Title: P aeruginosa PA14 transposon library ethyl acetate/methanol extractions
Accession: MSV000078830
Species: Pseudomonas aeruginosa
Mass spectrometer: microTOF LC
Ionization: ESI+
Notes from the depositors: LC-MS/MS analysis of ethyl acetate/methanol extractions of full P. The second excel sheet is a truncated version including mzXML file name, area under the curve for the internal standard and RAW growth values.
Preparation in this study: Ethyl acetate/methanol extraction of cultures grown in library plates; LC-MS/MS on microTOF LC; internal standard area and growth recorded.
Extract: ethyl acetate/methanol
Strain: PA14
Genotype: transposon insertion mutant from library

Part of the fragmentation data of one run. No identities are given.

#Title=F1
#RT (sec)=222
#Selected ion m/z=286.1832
n,Product m/z,Abundance
1,159.0620,100.0
2,270.1842,75.2
3,184.0717,68.4
4,175.0573,63.0
5,198.0859,60.4
6,162.0472,40.6
7,172.0709,27.3
8,186.0731,23.0
9,199.0907,21.6
10,268.1676,20.9
11,183.0642,20.1
12,212.1047,19.4
13,188.0680,18.4
14,144.0313,12.6

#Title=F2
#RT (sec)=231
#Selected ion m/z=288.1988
n,Product m/z,Abundance
1,288.1947,100.0
2,286.1800,51.5
3,198.0887,31.4
4,159.0635,29.6
5,270.1830,29.5
6,184.0702,19.4
7,162.0502,12.7
8,186.0779,12.5
9,175.0579,12.4
10,185.0806,11.0
11,271.1922,8.8
12,188.0654,7.8
13,158.0540,7.8
14,176.0709,6.9

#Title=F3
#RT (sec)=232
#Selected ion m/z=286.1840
n,Product m/z,Abundance
1,175.0593,100.0
2,159.0646,91.2
3,184.0700,56.2
4,198.0898,49.1
5,186.0820,48.1
6,183.0681,37.8
7,146.0588,35.7
8,147.0620,27.8
9,212.1019,27.1
10,188.0704,22.9
11,172.0707,22.6
12,160.0725,22.4
13,162.0543,19.9
14,176.0694,19.2

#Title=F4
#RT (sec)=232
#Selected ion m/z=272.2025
n,Product m/z,Abundance
1,272.2015,100.0
2,159.0617,42.6
3,270.1843,41.8
4,184.0733,26.3
5,172.0710,26.2
6,185.0771,15.7
7,186.0857,12.1
8,175.0546,5.7
9,198.0918,5.4
10,130.0593,4.8
11,216.1065,3.9
12,160.0682,3.7
13,132.0735,3.4
14,173.0828,3.4

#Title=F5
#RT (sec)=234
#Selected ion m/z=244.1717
n,Product m/z,Abundance
1,244.1696,100.0
2,159.0635,87.3
3,184.0732,48.9
4,172.0711,34.6
5,242.1540,24.7
6,185.0800,16.0
7,160.0666,10.1
8,173.0757,10.1
9,168.0776,5.5
10,158.0567,4.8
11,187.0880,4.8
12,175.0587,4.6
13,130.0594,3.5
14,186.0794,3.0

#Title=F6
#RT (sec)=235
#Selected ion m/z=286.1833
n,Product m/z,Abundance
1,286.1797,100.0
2,159.0629,72.2
3,175.0584,51.5
4,198.0892,45.2
5,188.0673,36.6
6,184.0705,33.1
7,162.0507,29.2
8,158.0514,23.5
9,172.0739,23.2
10,186.0762,21.7
11,146.0574,21.0
12,183.0641,19.9
13,185.0742,19.9
14,160.0718,17.2

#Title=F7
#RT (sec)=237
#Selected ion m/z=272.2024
n,Product m/z,Abundance
1,272.1996,100.0
2,270.1838,51.8
3,159.0631,38.6
4,184.0720,33.3
5,172.0715,19.1
6,185.0789,14.7
7,160.0681,6.9
8,168.0769,6.0
9,186.0805,5.8
10,198.0897,4.9
11,175.0571,3.9
12,173.0778,3.5
13,130.0572,3.3
14,146.0512,2.5

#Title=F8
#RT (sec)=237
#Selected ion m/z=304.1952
n,Product m/z,Abundance
1,286.1798,100.0
2,159.0644,17.5
3,162.0446,15.0
4,304.1915,13.2
5,176.0647,10.3
6,287.1766,9.3
7,198.0867,9.1
8,172.0734,7.5
9,158.0603,7.4
10,199.0919,6.9
11,184.0712,6.1
12,174.0514,5.9
13,302.1756,5.4
14,188.0711,5.0

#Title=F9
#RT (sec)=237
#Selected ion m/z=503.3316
n,Product m/z,Abundance
1,244.1691,100.0
2,260.1646,32.6
3,245.1722,19.0
4,153.1220,12.7
5,261.1618,12.5
6,226.1151,6.8
7,328.9802,6.8
8,123.1031,5.7
9,113.0881,5.5
10,258.1853,4.9
11,294.1386,4.7
12,271.1886,4.4
13,272.1341,4.0
14,242.1506,3.8

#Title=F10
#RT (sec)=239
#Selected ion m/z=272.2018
n,Product m/z,Abundance
1,272.2015,100.0
2,270.1837,56.6
3,159.0633,44.3
4,184.0723,44.0
5,185.0792,29.4
6,172.0705,26.3
7,168.0773,10.7
8,186.0854,10.0
9,175.0556,9.3
10,160.0671,7.9
11,173.0801,6.8
12,198.0881,5.6
13,158.0562,5.2
14,189.0758,3.2

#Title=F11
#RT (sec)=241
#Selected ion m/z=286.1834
n,Product m/z,Abundance
1,286.1820,100.0
2,159.0620,54.8
3,184.0709,34.4
4,175.0610,34.1
5,198.0897,32.6
6,162.0500,24.6
7,158.0574,15.9
8,147.0603,15.8
9,188.0656,15.7
10,183.0651,14.5
11,174.0475,12.8
12,172.0721,12.7
13,199.0915,11.7
14,146.0570,11.3

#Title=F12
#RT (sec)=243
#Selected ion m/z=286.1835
n,Product m/z,Abundance
1,286.1817,100.0
2,159.0634,46.4
3,184.0723,46.2
4,198.0885,46.1
5,175.0578,46.0
6,188.0677,22.7
7,186.0573,20.3
8,162.0491,19.1
9,174.0490,16.0
10,158.0534,15.1
11,146.0511,15.0
12,183.0668,14.9
13,185.0779,13.4
14,199.0934,13.1

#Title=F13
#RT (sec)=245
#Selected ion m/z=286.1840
n,Product m/z,Abundance
1,286.1809,100.0
2,159.0618,59.8
3,184.0712,41.6
4,175.0575,39.5
5,198.0894,30.4
6,162.0495,24.1
7,188.0679,19.8
8,183.0654,16.5
9,186.0621,14.2
10,172.0696,13.7
11,146.0512,12.8
12,147.0605,11.7
13,199.0960,9.9
14,158.0557,8.6

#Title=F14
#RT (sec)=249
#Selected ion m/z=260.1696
n,Product m/z,Abundance
1,260.1664,100.0
2,175.0597,49.2
3,147.0621,10.4
4,188.0681,9.4
5,146.0538,6.1
6,176.0634,5.3
7,189.0739,2.4
8,186.0507,1.3
9,174.0512,1.1

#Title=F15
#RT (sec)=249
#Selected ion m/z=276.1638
n,Product m/z,Abundance
1,274.1811,100.0
2,175.0585,69.7
3,159.0623,41.9
4,276.1618,19.9
5,188.0682,16.0
6,186.0853,13.8
7,172.0720,13.6
8,160.0642,11.4
9,176.0594,9.0
10,273.2000,8.2
11,189.0730,7.8
12,174.0733,6.7
13,146.0545,5.9
14,148.0521,5.6

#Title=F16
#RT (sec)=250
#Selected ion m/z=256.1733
n,Product m/z,Abundance
1,175.0577,100.0
2,186.0527,62.4
3,188.0646,25.6
4,159.0615,24.4
5,184.0732,13.2
6,147.0592,12.0
7,172.0750,9.7
8,146.0529,9.6
9,185.0820,8.0
10,200.0758,7.5
11,174.0533,7.0
12,176.0637,5.0
13,154.0621,4.9
14,134.0516,4.0

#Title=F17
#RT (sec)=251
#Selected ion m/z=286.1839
n,Product m/z,Abundance
1,286.1804,100.0
2,159.0633,52.2
3,175.0577,36.8
4,198.0891,35.0
5,184.0713,34.0
6,183.0665,18.2
7,162.0502,17.2
8,172.0731,16.7
9,158.0533,15.6
10,199.0893,10.5
11,160.0675,10.4
12,176.0659,9.0
13,185.0798,8.9
14,212.1076,7.9

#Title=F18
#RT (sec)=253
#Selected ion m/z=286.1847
n,Product m/z,Abundance
1,159.0627,100.0
2,184.0719,89.7
3,198.0878,70.4
4,175.0591,47.9
5,162.0491,41.2
6,172.0703,35.7
7,146.0520,29.7
8,158.0540,27.7
9,183.0641,24.2
10,188.0676,20.1
11,240.1387,19.0
12,185.0775,17.5
13,186.0618,16.3
14,199.0902,15.3

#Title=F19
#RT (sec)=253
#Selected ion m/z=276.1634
n,Product m/z,Abundance
1,175.0579,100.0
2,274.1808,78.5
3,159.0635,22.7
4,146.0519,19.6
5,188.0688,18.0
6,176.0597,16.1
7,273.1998,14.1
8,202.0850,9.8
9,174.0522,7.1
10,160.0632,6.6
11,162.0492,6.4
12,173.0731,6.4
13,147.0644,6.3
14,172.0768,6.0

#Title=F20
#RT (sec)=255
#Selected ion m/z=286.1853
n,Product m/z,Abundance
1,159.0625,100.0
2,184.0711,98.9
3,198.0888,98.4
4,175.0573,49.5
5,183.0657,34.3
6,162.0497,32.0
7,172.0718,30.8
8,158.0538,30.4
9,188.0673,29.8
10,185.0782,27.4
11,186.0590,24.5
12,199.0911,24.1
13,146.0527,22.7
14,212.1042,21.5

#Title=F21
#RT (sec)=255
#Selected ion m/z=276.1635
n,Product m/z,Abundance
1,175.0587,100.0
2,274.1819,84.2
3,276.1599,29.4
4,188.0688,23.7
5,202.0827,17.0
6,159.0628,16.4
7,176.0621,14.9
8,147.0617,10.4
9,273.2034,10.0
10,186.0859,8.6
11,146.0538,5.6
12,189.0749,4.3
13,172.0704,3.9
14,230.1181,3.8

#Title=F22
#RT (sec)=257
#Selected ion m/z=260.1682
n,Product m/z,Abundance
1,260.1654,100.0
2,175.0588,60.4
3,186.0512,29.7
4,258.1480,16.0
5,147.0616,12.6
6,188.0666,12.2
7,176.0633,9.1
8,146.0532,9.0
9,187.0528,5.9
10,200.0698,3.0
11,174.0515,2.8
12,189.0718,2.5
13,202.0843,2.5
14,201.0753,1.8

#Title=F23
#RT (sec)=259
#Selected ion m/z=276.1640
n,Product m/z,Abundance
1,274.1824,100.0
2,175.0582,49.6
3,273.2017,13.6
4,188.0646,12.4
5,159.0607,10.3
6,146.0535,7.5
7,176.0627,7.1
8,186.0882,5.7
9,160.0651,5.5
10,173.0744,5.4
11,147.0638,4.2
12,189.0700,4.1
13,162.0534,3.4
14,174.0717,3.0

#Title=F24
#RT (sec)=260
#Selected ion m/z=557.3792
n,Product m/z,Abundance
1,270.1823,100.0
2,286.1804,55.3
3,272.2003,45.1
4,288.1943,30.2
5,271.1893,19.1
6,273.2009,9.7
7,287.1864,8.6
8,289.1978,8.5
9,284.2031,7.2
10,172.0684,4.5
11,230.9224,4.2
12,240.1371,3.4
13,475.9464,3.3
14,299.2024,3.1

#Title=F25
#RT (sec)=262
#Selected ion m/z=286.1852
n,Product m/z,Abundance
1,159.0620,100.0
2,198.0883,43.2
3,184.0722,38.2
4,175.0591,32.7
5,162.0499,27.0
6,172.0718,26.1
7,158.0541,19.4
8,183.0641,14.5
9,146.0531,11.4
10,188.0672,11.4
11,185.0776,11.3
12,160.0672,10.7
13,199.0936,10.4
14,186.0787,10.3

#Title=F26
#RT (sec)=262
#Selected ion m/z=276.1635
n,Product m/z,Abundance
1,274.1835,100.0
2,175.0581,63.8
3,273.2048,40.8
4,188.0670,24.2
5,160.0671,15.4
6,176.0604,12.0
7,159.0602,10.4
8,146.0564,7.7
9,173.0723,7.5
10,189.0748,6.4
11,202.0831,5.6
12,174.0597,4.0
13,187.0905,3.6
14,190.0755,3.6

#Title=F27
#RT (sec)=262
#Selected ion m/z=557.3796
n,Product m/z,Abundance
1,270.1836,100.0
2,272.1997,95.6
3,286.1789,66.6
4,288.1931,57.8
5,287.1838,25.4
6,289.2011,14.9
7,271.1890,13.4
8,273.2039,11.6
9,274.1835,9.2
10,162.0478,5.8
11,405.4336,5.6
12,185.0774,5.1
13,284.1903,4.2
14,277.2460,4.0

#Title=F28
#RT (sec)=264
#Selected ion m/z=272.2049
n,Product m/z,Abundance
1,272.2011,100.0
2,159.0633,53.3
3,270.1859,46.9
4,184.0722,33.9
5,172.0713,25.0
6,185.0785,14.8
7,186.0847,5.8
8,160.0661,5.7
9,173.0758,5.0
10,198.0885,3.8
11,168.0750,3.4
12,175.0580,3.1
13,158.0537,1.6
14,188.0690,1.3

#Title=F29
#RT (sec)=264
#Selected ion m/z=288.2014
n,Product m/z,Abundance
1,288.1979,100.0
2,159.0628,35.2
3,286.1801,23.1
4,184.0709,13.3
5,162.0506,11.0
6,198.0883,10.1
7,172.0721,9.0
8,186.0833,9.0
9,175.0583,8.6
10,183.0657,4.4
11,188.0663,4.3
12,158.0554,4.1
13,160.0680,3.7
14,185.0793,2.8

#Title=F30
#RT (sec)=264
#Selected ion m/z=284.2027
n,Product m/z,Abundance
1,184.0715,100.0
2,198.0888,87.9
3,159.0631,62.1
4,186.0538,35.9
5,172.0715,32.1
6,284.2000,25.8
7,185.0779,25.0
8,175.0590,24.6
9,162.0508,23.4
10,174.0498,22.4
11,240.1401,20.2
12,226.1191,16.8
13,183.0640,16.6
14,160.0698,16.1

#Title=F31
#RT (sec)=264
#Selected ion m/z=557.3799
n,Product m/z,Abundance
1,270.1856,100.0
2,286.1780,87.8
3,272.1982,59.2
4,288.1948,44.8
5,271.1847,10.3
6,289.1994,10.2
7,273.1994,8.4
8,287.1821,7.5
9,284.2072,4.1
10,270.0510,3.2
11,362.1714,3.2
12,217.0820,2.8
13,301.2094,2.7
14,350.9184,2.7

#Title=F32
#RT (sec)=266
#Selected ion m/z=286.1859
n,Product m/z,Abundance
1,286.1830,100.0
2,159.0634,57.7
3,198.0889,51.6
4,184.0728,45.5
5,172.0719,17.0
6,183.0648,16.5
7,175.0586,16.2
8,162.0496,15.7
9,158.0557,12.6
10,185.0784,11.1
11,212.1059,9.6
12,199.0946,8.7
13,240.1391,7.4
14,188.0681,7.3

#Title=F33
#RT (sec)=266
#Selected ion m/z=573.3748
n,Product m/z,Abundance
1,286.1802,100.0
2,288.1929,28.1
3,287.1858,16.1
4,289.2024,2.2

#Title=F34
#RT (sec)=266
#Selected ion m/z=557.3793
n,Product m/z,Abundance
1,286.1799,100.0
2,270.1836,65.9
3,272.2003,61.9
4,288.1959,25.8
5,287.1824,16.5
6,271.1866,13.0
7,273.2088,6.4
8,289.1978,6.4
9,162.0484,4.1
10,284.1992,3.5
11,172.0707,3.1
12,394.3838,2.6
13,159.0627,2.1
14,253.9216,2.1

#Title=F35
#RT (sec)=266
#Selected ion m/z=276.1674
n,Product m/z,Abundance
1,274.1808,100.0
2,175.0583,43.3
3,188.0670,13.6
4,273.2028,8.0
5,147.0612,6.9
6,176.0640,5.6
7,146.0544,4.3
8,173.0750,3.2
9,159.0576,2.6
10,160.0689,2.1
11,202.0839,2.0

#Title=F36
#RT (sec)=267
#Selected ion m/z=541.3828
n,Product m/z,Abundance
1,270.1867,100.0
2,272.2023,73.4
3,286.1847,24.9
4,288.1971,24.1
5,273.2086,16.4
6,271.1847,14.4
7,99.0330,6.0
8,271.0916,5.9
9,284.8443,4.7
10,289.2612,4.7
11,162.0269,4.4
12,294.0180,4.4
13,270.3177,4.1
14,300.1263,4.0

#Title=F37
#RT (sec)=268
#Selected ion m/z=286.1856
n,Product m/z,Abundance
1,159.0630,100.0
2,198.0885,44.9
3,184.0717,42.6
4,175.0593,39.7
5,172.0717,35.1
6,186.0818,27.9
7,162.0495,22.3
8,158.0545,14.2
9,183.0637,13.6
10,188.0671,13.5
11,185.0776,10.9
12,160.0670,9.4
13,146.0533,8.7
14,199.0924,8.4

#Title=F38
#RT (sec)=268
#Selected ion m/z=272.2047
n,Product m/z,Abundance
1,272.2011,100.0
2,159.0630,42.1
3,270.1862,40.2
4,184.0728,32.6
5,172.0715,22.4
6,185.0781,16.7
7,186.0841,7.4
8,175.0593,7.1
9,173.0772,4.9
10,160.0663,4.8
11,168.0753,3.8
12,188.0660,2.4
13,187.0883,1.8
14,198.0883,1.7

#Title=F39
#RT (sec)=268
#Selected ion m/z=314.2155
n,Product m/z,Abundance
1,314.2121,100.0
2,172.0737,38.3
3,159.0663,33.4
4,175.0568,29.9
5,184.0700,22.0
6,162.0430,14.8
7,158.0535,14.5
8,186.0871,13.1
9,146.0523,12.8
10,198.0872,11.9
11,160.0369,11.8
12,211.1035,8.6
13,240.1375,8.2
14,217.1100,7.9

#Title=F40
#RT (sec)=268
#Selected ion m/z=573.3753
n,Product m/z,Abundance
1,288.1941,100.0
2,286.1797,77.1
3,289.1978,10.6
4,298.2130,9.1
5,287.1884,9.0
6,272.1994,7.1
7,332.0852,5.3
8,161.0707,5.1
9,273.2071,4.8
10,270.1777,3.9
11,300.2037,3.5
12,185.0736,3.4
13,274.0190,3.2
14,314.2035,3.2

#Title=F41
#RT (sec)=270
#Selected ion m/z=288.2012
n,Product m/z,Abundance
1,288.1978,100.0
2,159.0627,28.3
3,175.0583,17.7
4,286.1817,9.7
5,186.0823,8.4
6,162.0494,7.3
7,188.0695,6.5
8,172.0716,4.9
9,176.0639,4.0
10,158.0540,3.7
11,160.0663,3.6
12,147.0632,2.6
13,146.0538,2.4
14,198.0868,1.8

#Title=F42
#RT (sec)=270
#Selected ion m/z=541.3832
n,Product m/z,Abundance
1,270.1862,100.0
2,272.2010,53.5
3,271.1889,26.5
4,273.2036,8.0
5,185.0786,2.2

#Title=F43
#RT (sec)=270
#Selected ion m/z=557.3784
n,Product m/z,Abundance
1,270.1855,100.0
2,272.2008,70.5
3,288.1957,31.8
4,271.1899,21.8
5,284.2001,11.5
6,273.2027,10.3
7,289.2025,9.1
8,286.1785,8.5
9,285.2060,6.8
10,159.0634,3.7
11,180.8317,3.0
12,292.1603,2.9
13,330.2756,2.9
14,518.5343,2.6

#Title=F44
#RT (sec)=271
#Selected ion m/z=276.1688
n,Product m/z,Abundance
1,274.1917,100.0
2,273.2032,71.3
3,175.0583,48.5
4,188.0688,18.4
5,160.0641,16.5
6,173.0719,13.7
7,159.0631,11.4
8,147.0594,9.9
9,172.0726,8.4
10,174.0805,7.4
11,176.0629,6.9
12,189.0703,6.5
13,161.0732,5.3
14,202.0813,4.6

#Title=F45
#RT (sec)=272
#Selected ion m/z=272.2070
n,Product m/z,Abundance
1,272.2036,100.0
2,159.0635,54.3
3,270.1855,21.7
4,172.0724,21.2
5,184.0730,17.3
6,185.0787,9.3
7,160.0672,6.3
8,173.0771,5.0
9,186.0859,4.1
10,168.0765,3.1
11,198.0878,1.9
12,158.0543,1.5
13,130.0581,1.1

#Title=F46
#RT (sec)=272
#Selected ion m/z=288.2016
n,Product m/z,Abundance
1,288.1973,100.0
2,159.0623,21.4
3,175.0587,15.0
4,286.1798,7.1
5,186.0825,6.8
6,162.0480,5.7
7,172.0715,5.5
8,188.0672,4.4
9,176.0626,2.6
10,160.0669,2.3
11,147.0600,2.2
12,158.0542,1.9
13,146.0535,1.6
14,173.0769,1.4

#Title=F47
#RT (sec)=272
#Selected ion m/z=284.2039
n,Product m/z,Abundance
1,186.0523,100.0
2,175.0583,74.0
3,159.0620,61.2
4,184.0728,45.8
5,188.0675,35.2
6,172.0705,28.2
7,200.0661,21.1
8,162.0496,19.6
9,187.0554,18.9
10,198.0872,18.9
11,174.0519,17.8
12,146.0559,15.6
13,202.0916,10.6
14,147.0644,9.2

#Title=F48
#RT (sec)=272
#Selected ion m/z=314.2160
n,Product m/z,Abundance
1,314.2123,100.0
2,159.0598,39.3
3,172.0696,34.8
4,184.0728,32.7
5,175.0565,31.3
6,212.1037,22.2
7,158.0515,17.5
8,198.0890,15.0
9,130.0566,13.0
10,188.0706,11.9
11,196.0702,11.1
12,174.0539,10.9
13,173.0706,9.9
14,183.0652,9.9

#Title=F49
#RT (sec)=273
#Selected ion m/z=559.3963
n,Product m/z,Abundance
1,272.2002,100.0
2,288.1946,46.1
3,270.1846,23.4
4,273.2029,17.8
5,289.1980,11.7
6,271.1910,6.4
7,286.1820,2.8
8,285.2100,2.4
9,290.1956,2.2

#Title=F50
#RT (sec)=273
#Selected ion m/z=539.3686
n,Product m/z,Abundance
1,270.1845,100.0
2,272.1999,70.3
3,271.1872,12.7
4,288.2021,7.0
5,273.2062,6.3
6,286.1796,4.8
7,292.6859,4.0
8,267.2661,2.9
9,473.9886,2.7
10,172.0687,2.6
11,537.3382,2.3
12,180.0098,2.2
13,269.1346,2.1

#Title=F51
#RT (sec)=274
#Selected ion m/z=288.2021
n,Product m/z,Abundance
1,288.1988,100.0
2,159.0640,42.4
3,186.0873,12.1
4,162.0508,10.5
5,172.0717,9.5
6,175.0590,7.8
7,160.0666,4.2
8,158.0550,3.3
9,286.1818,2.7
10,188.0674,2.1
11,270.1862,1.9
12,187.0901,1.8
13,173.0764,1.7
14,176.0656,1.6

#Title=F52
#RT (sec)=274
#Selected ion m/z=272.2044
n,Product m/z,Abundance
1,272.2016,100.0
2,159.0643,36.1
3,270.1863,20.5
4,172.0713,18.0
5,184.0719,16.0
6,185.0779,11.2
7,160.0676,6.9
8,173.0773,5.3
9,186.0820,5.0
10,175.0575,3.8
11,168.0766,3.0
12,188.0671,2.5
13,198.0884,1.5
14,145.0438,1.5

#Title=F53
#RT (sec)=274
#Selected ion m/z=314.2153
n,Product m/z,Abundance
1,314.2122,100.0
2,159.0645,41.5
3,175.0584,31.2
4,172.0714,29.6
5,184.0722,24.7
6,312.1936,16.9
7,160.0679,15.9
8,188.0690,13.0
9,202.0840,12.8
10,185.0794,11.6
11,186.0874,11.3
12,296.2015,10.0
13,176.0639,9.6
14,158.0538,8.7

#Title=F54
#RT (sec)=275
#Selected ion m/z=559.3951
n,Product m/z,Abundance
1,272.1997,100.0
2,288.1949,93.4
3,270.1889,33.4
4,273.2020,20.4
5,289.2029,17.0
6,271.1829,6.8
7,290.1948,4.3
8,351.2414,4.2
9,119.0490,3.9
10,162.0552,3.4
11,274.2130,3.2
12,298.2274,2.7
13,251.8947,2.4
14,270.7375,2.3

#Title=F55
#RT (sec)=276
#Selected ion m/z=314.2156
n,Product m/z,Abundance
1,314.2138,100.0
2,159.0631,68.9
3,172.0710,42.7
4,184.0719,32.9
5,175.0570,19.8
6,198.0884,18.8
7,162.0500,16.6
8,160.0679,15.7
9,312.1929,15.4
10,158.0577,12.8
11,188.0683,12.1
12,296.2020,11.5
13,176.0661,9.3
14,185.0784,9.2

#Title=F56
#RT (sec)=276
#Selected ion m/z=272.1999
n,Product m/z,Abundance
1,272.1967,100.0
2,186.0535,32.1
3,175.0559,25.0
4,159.0619,22.5
5,270.1886,22.2
6,184.0735,21.8
7,185.0791,13.5
8,172.0699,8.5
9,188.0651,7.7
10,160.0695,7.4
11,187.0573,6.5
12,198.0824,4.2
13,202.0803,3.8
14,158.0518,2.8

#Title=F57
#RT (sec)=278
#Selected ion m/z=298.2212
n,Product m/z,Abundance
1,298.2171,100.0
2,159.0633,37.1
3,172.0723,33.9
4,173.0771,9.4
5,296.1989,8.1
6,160.0684,6.7
7,184.0691,3.9
8,186.0873,3.3
9,198.0887,2.8
10,158.0544,2.6
11,210.0880,2.4
12,212.1076,2.3
13,185.0801,2.0
14,145.0449,2.0

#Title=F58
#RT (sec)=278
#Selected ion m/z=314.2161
n,Product m/z,Abundance
1,314.2119,100.0
2,159.0630,48.5
3,172.0710,40.0
4,184.0723,19.6
5,188.0685,13.6
6,175.0594,13.5
7,176.0650,11.6
8,162.0490,11.4
9,158.0552,10.3
10,160.0695,10.3
11,296.2017,8.8
12,198.0885,8.2
13,185.0794,7.8
14,174.0534,7.1

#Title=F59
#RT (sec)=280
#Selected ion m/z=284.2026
n,Product m/z,Abundance
1,186.0518,100.0
2,175.0578,77.9
3,188.0685,27.9
4,284.1998,27.4
5,146.0534,18.6
6,202.0837,16.9
7,174.0489,16.2
8,200.0684,11.0
9,201.0757,8.6
10,159.0614,8.3
11,184.0733,8.0
12,172.0726,4.6
13,185.0752,4.3
14,147.0608,4.3

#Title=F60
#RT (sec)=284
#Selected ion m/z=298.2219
n,Product m/z,Abundance
1,298.2191,100.0
2,159.0632,29.3
3,172.0723,25.1
4,296.2014,5.8
5,173.0776,5.1
6,160.0670,3.5
7,184.0732,2.2
8,198.0881,2.0
9,186.0878,2.0
10,183.0666,1.5
11,210.0907,1.5
12,158.0556,1.3
13,145.0477,1.1
14,199.0978,0.9
